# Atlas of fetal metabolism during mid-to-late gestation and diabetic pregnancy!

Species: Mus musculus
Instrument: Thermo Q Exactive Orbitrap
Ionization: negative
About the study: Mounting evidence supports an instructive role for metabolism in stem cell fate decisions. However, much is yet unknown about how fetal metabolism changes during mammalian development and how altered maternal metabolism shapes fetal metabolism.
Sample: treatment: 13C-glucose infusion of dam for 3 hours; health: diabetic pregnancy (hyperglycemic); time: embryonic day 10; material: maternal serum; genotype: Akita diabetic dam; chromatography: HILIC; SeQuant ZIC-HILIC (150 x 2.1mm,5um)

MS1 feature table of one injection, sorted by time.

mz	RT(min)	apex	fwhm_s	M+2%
261.0273	8.69	6.0e4	22	-
321.1653	8.69	5.5e4	19	-
182.9799	8.69	3.5e4	45	-
409.0013	8.69	2.7e4	16	-
229.9527	8.69	2.3e4	16	-
182.9493	8.69	2.2e4	32	-
352.1443	8.69	2.0e4	29	-
164.9535	8.69	1.9e4	29	-
160.0235	8.75	3.9e5	16	-
398.1284	8.75	1.8e5	23	-
665.0705	8.75	1.0e5	22	-
183.0281	8.75	9.1e4	60	-
313.1696	8.75	7.5e4	26	-
116.0336	8.75	5.0e4	36	-
239.0330	8.75	4.7e4	16	-
310.1602	8.75	3.3e4	16	-
637.1852	8.75	3.3e4	16	-
340.0128	8.75	2.6e4	19	-
703.0263	8.75	2.6e4	13	-
371.0059	8.75	2.4e4	16	-
353.0313	8.75	2.0e4	16	-
310.9986	8.75	1.7e4	16	-
505.0374	8.80	1.3e5	16	-
261.0715	8.80	1.3e5	22	-
681.0472	8.80	1.1e5	19	-
743.0474	8.80	7.5e4	19	-
429.9671	8.80	4.0e4	35	-
497.5491	8.80	3.9e4	16	-
344.9738	8.80	3.7e4	12	-
662.5666	8.80	3.7e4	12	-
224.0816	8.80	2.5e4	45	-
293.1748	8.80	2.4e4	42	-
336.0348	8.80	2.2e4	16	-
205.1584	8.80	2.0e4	19	-
475.0494	8.85	2.0e5	16	-
148.0224	8.85	1.4e5	12	-
470.0468	8.85	1.3e5	19	-
651.5774	8.85	1.1e5	16	-
670.0544	8.85	8.7e4	12	-
246.9521	8.85	6.3e4	32	-
800.0835	8.85	4.7e4	12	-
210.0063	8.85	4.5e4	13	-
369.0590	8.85	3.6e4	12	-
112.9839	8.85	3.4e4	58	-
957.1452	8.85	1.7e4	12	-
145.0310	8.90	1.7e5	19	-
145.0065	8.90	1.2e5	13	-
145.0592	8.90	1.1e5	19	-
182.9542	8.90	9.3e4	70	-
182.9558	8.90	8.2e4	45	-
144.9649	8.90	7.7e4	22	-
274.1395	8.90	6.2e4	13	-
554.0243	8.90	5.8e4	16	-
102.0180	8.90	3.5e4	52	-
101.0497	8.90	3.4e4	13	-
96.9561	8.96	1.5e5	13	-
144.9674	8.96	1.0e5	16	-
291.0502	8.96	9.5e4	16	-
328.9905	8.96	9.2e4	13	-
221.0589	8.96	8.7e4	12	-
607.1290	8.96	8.4e4	19	-
172.0235	8.96	5.8e4	42	-
135.0435	8.96	4.0e4	58	-
171.1011	8.96	3.8e4	58	-
428.9667	8.96	3.2e4	42	-
117.0540	8.96	2.6e4	19	-
96.9932	9.01	2.1e5	22	-
212.0037	9.01	1.5e5	19	-
431.0138	9.01	1.4e5	19	-
391.0059	9.01	1.3e5	40	-
96.9642	9.01	1.2e5	9	-
227.9812	9.01	1.1e5	13	-
118.9499	9.01	7.3e4	13	-
174.9451	9.01	7.3e4	16	-
308.0568	9.01	5.6e4	13	-
163.9853	9.06	4.8e5	22	-
583.1713	9.06	4.1e5	44	-
855.0179	9.06	2.6e5	19	-
292.9226	9.06	2.5e5	12	-
622.9578	9.06	2.2e5	12	-
433.0061	9.06	2.1e5	16	-
329.1137	9.06	1.9e5	53	-
152.9255	9.06	9.1e4	18	-
592.5250	9.06	6.2e4	16	-
426.9063	9.06	6.1e4	15	-
277.0320	9.06	5.9e4	15	-
328.8654	9.11	3.6e5	12	-
163.9521	9.11	2.9e5	40	-
430.9978	9.11	2.6e5	25	-
290.9462	9.11	2.6e5	12	-
509.0038	9.11	2.3e5	18	-
592.0230	9.11	2.1e5	22	-
98.9722	9.11	2.1e5	22	-
96.9704	9.11	1.9e5	22	-
122.9052	9.11	1.8e5	18	-
401.0672	9.11	1.3e5	12	-
96.9758	9.11	1.1e5	236	-
839.0396	9.11	9.7e4	12	-
448.9872	9.11	8.7e4	25	-
749.0527	9.11	8.5e4	22	-
136.9479	9.11	6.7e4	19	-
96.9723	9.11	6.4e4	12	-
292.2177	9.11	4.8e4	25	-
132.9950	9.16	3.9e5	19	-
509.0910	9.16	3.5e5	19	-
133.0531	9.16	3.1e5	13	-
96.9782	9.16	2.7e5	19	-
96.9430	9.16	1.5e5	19	-
133.0328	9.16	9.1e4	16	-
254.9923	9.16	6.1e4	19	-
463.0498	9.21	4.1e5	16	-
236.9866	9.21	3.7e5	19	-
71.0123	9.21	3.0e5	19	-
708.0534	9.21	2.8e5	22	-
291.0346	9.21	2.4e5	28	-
330.0957	9.21	1.7e5	25	-
163.0233	9.21	1.2e5	16	-
708.5544	9.21	1.2e5	19	-
182.9878	9.21	1.1e5	79	-
261.0063	9.21	1.0e5	44	-
159.1122	9.21	5.2e4	46	-
132.9720	9.27	4.4e5	22	-
132.9970	9.27	3.8e5	16	-
535.0460	9.27	3.6e5	28	-
354.9915	9.27	3.5e5	34	-
169.9749	9.27	3.5e5	34	-
659.5663	9.27	3.4e5	22	-
329.5311	9.27	3.3e5	22	-
328.9967	9.27	3.0e5	31	-
700.0642	9.27	2.6e5	25	-
356.9908	9.27	2.3e5	34	-
497.0423	9.27	2.2e5	34	-
311.0185	9.27	2.1e5	31	-
496.0426	9.27	2.0e5	25	-
824.0829	9.27	1.3e5	16	-
132.9917	9.27	1.2e5	13	-
292.1404	9.27	1.1e5	50	-
182.8977	9.27	9.6e4	31	-
272.0317	9.27	8.9e4	22	-
366.9849	9.27	8.8e4	25	-
133.0041	9.27	8.7e4	16	-
230.9955	9.27	7.0e4	16	-
80.2311	9.27	6.8e4	19	-
233.1534	9.27	5.7e4	502	-
873.0707	9.27	5.2e4	25	-
337.0183	9.32	3.9e5	31	-
163.9810	9.32	3.7e5	16	-
164.0236	9.32	3.7e5	28	-
155.9688	9.32	3.2e5	31	-
164.0191	9.32	3.1e5	31	-
725.0582	9.32	2.9e5	25	-
156.0133	9.32	2.9e5	37	-
291.0158	9.32	2.8e5	47	-
73.2306	9.32	2.6e5	25	-
164.0375	9.32	2.6e5	31	-
80.1197	9.32	2.6e5	25	-
816.0942	9.32	2.5e5	18	-
527.0573	9.32	2.0e5	31	-
175.9932	9.32	1.9e5	31	-
384.9864	9.32	1.7e5	28	-
244.0002	9.32	1.5e5	34	-
284.0314	9.32	1.4e5	34	-
80.1187	9.32	8.8e4	34	-
73.3420	9.32	5.5e4	25	-
114.0541	9.32	5.1e4	37	-
313.1938	9.37	4.0e5	18	-
663.0579	9.37	3.7e5	22	-
808.1063	9.37	3.2e5	15	-
329.0609	9.37	3.1e5	28	-
247.0923	9.37	2.7e5	46	-
123.0414	9.37	1.3e5	31	-
692.0754	9.37	1.2e5	38	-
329.9640	9.37	1.1e5	37	-
164.4880	9.37	1.1e5	31	-
313.9056	9.37	1.1e5	22	-
73.2295	9.37	9.2e4	25	-
110.0068	9.37	8.4e4	19	-
91.2420	9.37	7.7e4	40	-
71.6769	9.37	6.9e4	18	-
114.9690	9.37	6.0e4	22	-
329.0026	9.42	4.9e5	34	-
291.1304	9.42	4.7e5	18	-
145.0364	9.42	4.2e5	40	-
328.9857	9.42	3.9e5	25	-
156.0720	9.42	3.4e5	15	-
369.0082	9.42	3.0e5	28	-
321.0404	9.42	2.9e5	25	-
168.0048	9.42	2.9e5	31	-
164.0004	9.42	2.8e5	34	-
335.1550	9.42	2.2e5	15	-
291.1091	9.42	2.1e5	28	-
348.9965	9.42	1.9e5	31	-
71.5664	9.42	1.6e5	15	-
293.1338	9.42	1.5e5	47	-
176.9917	9.42	1.4e5	28	-
183.9905	9.42	1.2e5	37	-
125.9848	9.42	1.1e5	34	-
167.9591	9.42	9.3e4	31	-
140.0007	9.42	9.2e4	22	-
283.0184	9.42	8.7e4	28	-
177.9910	9.42	8.3e4	21	-
743.0640	9.42	8.2e4	34	-
78.3443	9.42	7.0e4	12	-
77.2961	9.42	5.7e4	34	-
156.0145	9.47	4.7e5	28	-
313.0104	9.47	4.2e5	25	-
329.0670	9.47	4.0e5	31	-
72.7706	9.47	3.6e5	43	-
647.0805	9.47	3.5e5	22	-
163.9941	9.47	3.1e5	15	-
156.0075	9.47	2.6e5	25	-
156.0269	9.47	2.2e5	37	-
800.1174	9.47	2.1e5	15	-
172.9963	9.47	1.8e5	43	-
71.4542	9.47	1.6e5	28	-
156.0105	9.47	1.4e5	22	-
212.0638	9.47	1.4e5	31	-
164.0401	9.47	1.3e5	22	-
336.0347	9.47	7.7e4	38	-
187.0707	9.47	7.6e4	53	-
73.0214	9.47	3.9e4	25	-
156.0438	9.52	4.6e5	28	-
313.0871	9.52	3.3e5	22	-
313.0216	9.52	3.0e5	22	-
291.0554	9.52	2.3e5	38	-
156.0297	9.52	2.1e5	25	-
156.0338	9.52	1.9e5	18	-
110.0075	9.52	1.8e5	22	-
253.0304	9.52	1.8e5	25	-
665.0681	9.52	1.4e5	31	-
256.0539	9.52	1.4e5	28	-
153.9971	9.52	1.3e5	25	-
156.9983	9.52	1.2e5	16	-
88.0382	9.52	9.7e4	40	-
684.5884	9.52	9.7e4	19	-
684.0857	9.52	6.9e4	19	-
86.0224	9.52	6.4e4	25	-
78.2630	9.57	4.4e5	28	-
314.1111	9.57	2.6e5	34	-
291.1482	9.57	2.5e5	43	-
291.0125	9.57	2.3e5	34	-
273.0719	9.57	2.3e5	47	-
313.9896	9.57	2.2e5	31	-
470.0803	9.57	2.1e5	22	-
91.2426	9.57	2.1e5	16	-
470.5818	9.57	2.1e5	16	-
268.0541	9.57	2.0e5	28	-
228.0226	9.57	1.5e5	19	-
314.9850	9.57	1.2e5	31	-
793.1290	9.57	1.2e5	19	-
792.1290	9.57	1.1e5	19	-
152.9847	9.57	9.7e4	16	-
605.1407	9.57	9.2e4	28	-
203.1024	9.57	8.1e4	40	-
162.9563	9.57	7.8e4	236	-
425.0790	9.63	4.7e5	13	-
941.1685	9.63	4.1e5	22	82
312.9743	9.63	3.8e5	28	-
156.0736	9.63	3.7e5	31	-
313.0159	9.63	3.6e5	13	-
627.6109	9.63	3.4e5	19	-
312.9982	9.63	3.2e5	22	-
155.9945	9.63	2.1e5	16	-
353.0310	9.63	1.9e5	28	-
725.0865	9.63	1.8e5	34	47
397.0207	9.63	1.7e5	25	-
78.5135	9.63	1.0e5	22	-
223.0557	9.63	1.0e5	22	-
156.0018	9.68	3.5e5	25	-
313.0815	9.68	2.3e5	31	-
312.9785	9.68	2.1e5	19	-
649.0576	9.68	1.3e5	13	-
785.6404	9.68	8.4e4	13	-
784.1389	9.68	7.7e4	13	-
757.9994	9.68	7.3e4	13	-
175.0022	9.68	6.5e4	16	-
352.0131	9.73	2.7e5	23	-
742.0222	9.73	2.3e5	19	-
259.0214	9.73	2.0e5	16	-
183.0278	9.73	9.1e4	154	-
649.0927	9.73	8.1e4	16	-
182.8972	9.73	7.3e4	43	-
84.0075	9.78	2.3e5	645	-
523.0850	9.78	1.3e5	13	-
519.0686	9.78	7.2e4	16	-
175.5018	9.78	6.4e4	19	-
112.0500	9.78	6.0e4	231	-
80.9636	9.78	5.0e4	407	-
176.5015	9.78	3.5e4	10	-
102.0366	9.78	3.3e4	404	-
96.9427	9.78	2.2e4	37	-
116.9268	9.84	1.6e5	13	-
199.9678	9.84	1.4e5	19	-
509.0039	9.84	7.0e4	13	-
351.0559	9.84	5.0e4	13	-
184.9322	9.84	3.7e4	16	-
303.0821	9.84	3.6e4	16	-
76.9898	9.84	2.8e4	16	-
116.0337	9.84	2.7e4	397	-
205.0338	9.84	2.2e4	13	-
151.0383	9.84	1.9e4	118	-
209.0288	9.89	2.8e5	34	-
525.9397	9.89	2.0e5	16	-
274.1398	9.89	1.8e5	13	-
430.9856	9.89	1.6e5	16	22
433.0096	9.89	8.4e4	16	-
432.9741	9.89	7.2e4	13	-
302.1457	9.89	6.9e4	13	-
508.9627	9.89	6.4e4	13	-
239.1389	9.89	5.8e4	419	-
374.9907	9.89	3.5e4	13	-
485.9537	9.89	3.3e4	20	-
530.9878	9.89	3.1e4	13	-
157.0855	9.89	2.6e4	397	-
103.0020	9.89	2.4e4	397	-
187.9940	9.89	1.7e4	20	-
184.9841	9.95	1.8e5	23	-
307.0772	9.95	1.3e5	16	-
467.9555	9.95	7.2e4	20	-
587.1306	9.95	6.2e4	20	-
118.9970	9.95	6.1e4	17	-
623.9163	9.95	5.9e4	17	-
103.9973	9.95	5.0e4	68	-
145.0126	9.95	5.0e4	20	-
448.9879	9.95	3.9e4	24	-
524.9816	9.95	3.3e4	24	-
645.8985	9.95	2.3e4	17	-
149.0075	9.95	2.3e4	20	-
546.9645	9.95	1.7e4	17	-
235.9523	9.95	1.0e4	20	-
144.1094	9.95	8.8e3	27	-
194.9450	10.00	3.9e5	24	-
176.9345	10.00	1.0e5	24	-
254.9122	10.00	9.6e4	24	-
201.1343	10.00	9.5e4	24	-
190.0343	10.00	7.4e4	20	-
146.0442	10.00	6.4e4	17	-
292.9223	10.00	4.2e4	20	-
216.9143	10.00	4.2e4	20	-
289.0668	10.00	2.9e4	20	-
184.9342	10.00	2.3e4	21	-
154.0605	10.00	1.9e4	31	-
260.1236	10.00	1.6e4	13	-
234.9251	10.00	1.5e4	24	-
412.8679	10.00	1.4e4	20	-
412.8806	10.00	1.3e4	17	-
434.8497	10.00	1.2e4	17	-
334.8783	10.00	1.0e4	17	-
174.9454	10.06	2.4e5	24	-
308.0562	10.06	7.6e4	31	-
136.9605	10.06	6.6e4	27	-
168.9796	10.06	4.7e4	20	-
202.9415	10.06	4.2e4	31	-
238.8967	10.06	3.4e4	20	-
180.9507	10.06	3.1e4	24	-
182.9465	10.06	2.7e4	27	-
336.8861	10.06	2.2e4	20	-
277.0318	10.06	1.8e4	20	-
145.9482	10.06	1.7e4	24	-
195.0498	10.06	1.7e4	27	-
356.8963	10.06	1.6e4	17	-
274.9055	10.06	1.6e4	17	-
232.9014	10.06	1.5e4	17	-
242.9127	10.06	1.5e4	17	-
358.8851	10.06	1.4e4	20	-
470.9690	10.06	1.3e4	20	-
256.9076	10.06	1.3e4	17	-
178.9381	10.06	1.2e4	14	-
175.9450	10.06	1.1e4	17	-
338.8855	10.06	9.5e3	14	-
216.9271	10.12	1.3e5	24	-
136.9479	10.12	1.3e5	27	14
172.9564	10.12	1.3e5	24	-
118.9499	10.12	1.1e5	31	-
252.9232	10.12	9.2e4	21	-
306.0756	10.12	8.2e4	57	-
165.0389	10.12	8.0e4	24	-
170.9954	10.12	6.3e4	44	-
229.9527	10.12	4.3e4	34	-
259.0118	10.12	3.7e4	27	-
238.9092	10.12	3.5e4	24	-
234.9126	10.12	3.1e4	28	-
313.0029	10.12	2.8e4	24	-
330.9002	10.12	2.4e4	17	-
152.9254	10.12	2.4e4	27	-
276.8939	10.12	2.1e4	21	-
260.8911	10.12	2.1e4	17	-
120.0109	10.12	2.1e4	31	-
156.9417	10.12	2.0e4	21	-
220.8984	10.12	2.0e4	21	-
278.8893	10.12	2.0e4	17	-
231.9481	10.12	1.8e4	20	-
278.9194	10.12	1.7e4	24	-
214.9382	10.12	1.6e4	17	-
356.8596	10.12	1.5e4	17	-
214.9254	10.12	1.5e4	17	-
134.9238	10.12	1.4e4	24	-
308.1537	10.12	1.4e4	17	-
312.8907	10.12	1.4e4	21	-
208.9331	10.12	1.3e4	17	-
